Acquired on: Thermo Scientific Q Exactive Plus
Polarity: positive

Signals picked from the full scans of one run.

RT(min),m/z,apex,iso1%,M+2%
7.71,548.328,3.5e6,25,5
7.71,531.301,4.5e5,25,-
7.73,378.241,4.6e5,38,-
7.74,355.712,2.4e6,30,-
7.74,347.199,1.4e6,37,-
7.77,371.216,4.6e5,33,-
7.79,393.264,2.7e6,36,-
7.79,723.437,8.4e5,32,-
7.79,768.495,5.5e5,40,-
7.79,381.726,5.1e5,32,-
7.79,384.751,4.4e5,32,-
7.82,754.443,1.2e6,-,-
7.82,360.207,9.7e5,32,-
7.82,368.720,5.6e5,37,-
7.83,520.290,1.4e6,31,-
7.84,431.273,8.6e5,14,-
7.84,279.171,7.2e5,16,-
7.86,192.160,4.4e5,-,-
7.88,366.155,5.2e5,19,-
7.88,755.447,4.2e5,26,-
7.90,400.254,7.7e5,39,-
7.91,377.725,2.9e6,35,-
7.91,369.212,1.7e6,36,-
7.91,305.186,5.8e5,21,-
7.91,611.197,3.9e5,31,-
7.92,259.161,5.9e5,34,-
7.94,592.354,3.0e6,29,7
7.94,575.327,4.8e5,28,-
7.95,415.277,2.7e6,40,-
7.95,393.229,8.7e5,37,-
7.95,403.739,4.8e5,36,-
7.95,812.521,4.6e5,43,-
7.95,767.463,4.3e5,39,-
7.96,146.060,3.3e6,9,-
7.98,163.133,5.9e5,10,-
7.99,194.118,1.6e6,-,-
7.99,382.220,1.0e6,35,-
7.99,212.128,5.8e5,14,-
7.99,390.733,4.5e5,27,-
8.01,334.165,8.7e5,18,-
8.01,453.285,8.2e5,40,-
8.02,309.181,5.0e5,-,-
8.03,798.469,6.8e5,-,-
8.06,364.244,4.6e5,43,-
8.07,399.738,3.0e6,34,-
8.07,343.139,2.8e6,15,-
8.07,388.197,2.8e6,17,2
8.07,365.121,1.7e6,18,-
8.07,391.225,1.6e6,41,-
8.07,237.076,1.3e6,10,-
8.07,422.267,7.8e5,40,-
8.09,113.964,1.1e6,-,-
8.10,828.515,3.3e6,42,12
8.10,437.290,2.6e6,50,-
8.10,243.088,8.0e5,14,-
8.10,425.752,5.5e5,46,-
8.10,428.777,3.9e5,50,-
8.12,415.242,9.9e5,39,-
8.13,356.254,8.2e5,21,-
8.14,636.380,2.9e6,29,6
8.14,404.233,8.8e5,35,-
8.14,412.746,4.8e5,-,-
8.14,842.495,4.7e5,43,13
8.16,475.299,9.1e5,14,-
8.18,426.206,1.6e6,20,-
8.21,386.257,6.9e5,35,-
8.23,313.107,3.3e6,18,-
8.23,421.752,3.1e6,40,-
8.23,413.238,1.6e6,37,-
8.23,149.060,1.2e6,9,-
8.23,382.216,9.2e5,24,-
8.23,444.281,6.5e5,38,-
8.23,295.097,5.4e5,17,-
8.23,119.049,4.7e5,-,-
8.24,222.113,6.6e5,-,-
8.25,872.543,2.2e6,39,13
8.25,459.304,2.1e6,47,-
8.25,447.766,5.0e5,35,-
8.26,497.311,8.3e5,41,-
8.26,279.171,4.2e5,14,-
8.28,339.192,1.1e6,17,-
8.28,437.255,9.3e5,44,-
8.28,498.223,4.8e5,30,-
8.29,426.246,9.8e5,39,-
8.29,273.032,4.0e5,-,-
8.31,91.054,5.9e5,7,-
8.33,680.406,2.1e6,32,7
8.33,349.220,9.9e5,35,-
8.33,340.707,6.4e5,31,-
8.33,229.144,5.0e5,-,-
8.33,318.196,4.2e5,32,-
8.36,443.765,3.4e6,42,-
8.36,435.251,1.7e6,44,-
8.36,408.270,6.9e5,41,-
8.36,611.344,5.0e5,41,-
8.36,206.081,4.6e5,-,-
8.37,466.293,6.6e5,49,-
8.39,432.223,2.3e6,17,4
8.39,387.165,2.2e6,19,3
8.39,481.317,2.0e6,52,-
8.39,916.569,1.8e6,46,13
8.39,409.147,1.3e6,21,-
8.39,345.097,5.4e5,20,-
8.39,469.779,5.1e5,56,-
8.39,237.076,4.7e5,-,-
8.40,519.325,7.2e5,51,-
8.41,459.268,1.1e6,43,-
8.43,448.259,8.5e5,43,-
8.45,314.160,9.6e5,17,-
8.45,182.081,6.0e5,-,-
8.45,164.071,4.1e5,-,-
8.47,461.239,6.6e5,25,-
8.47,396.232,5.7e5,22,-
8.49,305.186,2.1e6,18,3
8.49,323.197,1.8e6,19,-
8.49,488.307,4.5e5,51,-
8.51,465.778,3.2e6,44,-
8.51,371.233,3.0e6,34,-
8.51,457.264,1.7e6,38,-
8.51,724.432,1.4e6,34,9
8.51,362.720,1.4e6,36,-
8.51,340.209,7.3e5,-,-
8.51,430.283,5.6e5,47,-
8.51,491.791,4.4e5,44,-
8.52,503.330,1.5e6,53,-
8.52,960.595,1.3e6,51,14
8.52,313.107,1.1e6,20,-
8.52,479.264,8.8e5,27,-
8.53,637.323,8.1e5,44,-
8.53,541.338,6.3e5,60,-
8.56,481.281,1.1e6,50,-
8.56,470.272,8.2e5,50,-
8.56,174.185,5.6e5,-,-
8.59,127.015,3.3e6,-,-
8.59,228.136,2.0e6,8,-
8.59,205.060,7.3e5,-,-
8.59,200.128,6.6e5,13,-
8.60,182.081,6.0e5,-,-
8.60,339.192,5.7e5,26,-
8.60,500.239,4.3e5,-,-
8.63,487.791,3.0e6,48,-
8.63,479.278,1.4e6,59,-
8.63,510.320,3.8e5,52,-
8.64,431.191,1.6e6,22,4
8.64,525.343,1.2e6,48,-
8.64,1004.621,6.7e5,56,16
8.64,563.351,6.7e5,57,-
8.64,453.173,4.7e5,26,-
8.64,307.165,4.5e5,-,-
8.64,513.805,3.9e5,55,-
8.65,476.249,1.4e6,21,4
8.65,479.264,1.0e6,26,-
8.65,452.296,7.4e5,37,-
8.67,384.733,1.6e6,37,-
8.67,503.294,1.0e6,50,-
8.67,768.459,9.5e5,36,9
8.67,362.222,7.1e5,-,-
8.67,408.165,4.2e5,-,-
8.67,376.220,3.9e5,37,-
8.68,492.285,7.0e5,52,-
8.69,237.185,1.9e6,15,-
8.69,202.144,1.2e6,-,-
8.74,307.165,5.2e5,18,-
8.75,509.804,2.8e6,49,-
8.75,118.086,1.9e6,-,-
8.75,501.290,1.6e6,49,-
8.75,319.166,1.4e6,19,-
8.75,1048.648,8.9e5,48,17
8.75,585.364,5.9e5,50,-
8.75,535.818,4.2e5,48,-
8.76,547.357,1.1e6,66,-
8.78,474.309,6.0e5,51,-
8.78,468.307,3.8e5,25,-
8.79,309.227,2.4e6,16,2
8.79,188.165,3.9e5,-,-
8.80,88.076,2.4e6,-,-
8.80,525.307,1.0e6,49,-
8.80,326.254,7.7e5,20,-
8.80,514.298,5.9e5,51,-
8.80,400.236,4.9e5,39,-
8.82,406.746,1.8e6,40,-
8.82,812.485,5.5e5,37,-
8.82,398.233,5.3e5,40,-
8.82,384.235,5.1e5,-,-
8.83,262.238,7.9e5,14,-
8.84,470.265,5.2e5,-,-
8.86,607.377,5.0e5,66,-
8.87,531.817,2.5e6,51,-
8.87,523.303,1.4e6,55,-
8.87,475.217,1.3e6,26,-
8.87,569.370,1.2e6,48,-
8.87,408.165,1.1e6,19,-
8.87,520.275,9.2e5,23,-
8.87,484.302,8.8e5,24,-
8.87,1092.674,7.3e5,46,-
8.87,557.831,4.2e5,64,-
8.90,202.144,1.4e6,10,-
8.90,496.322,5.7e5,46,-
8.91,536.311,5.7e5,54,-
8.92,281.102,1.9e6,15,-
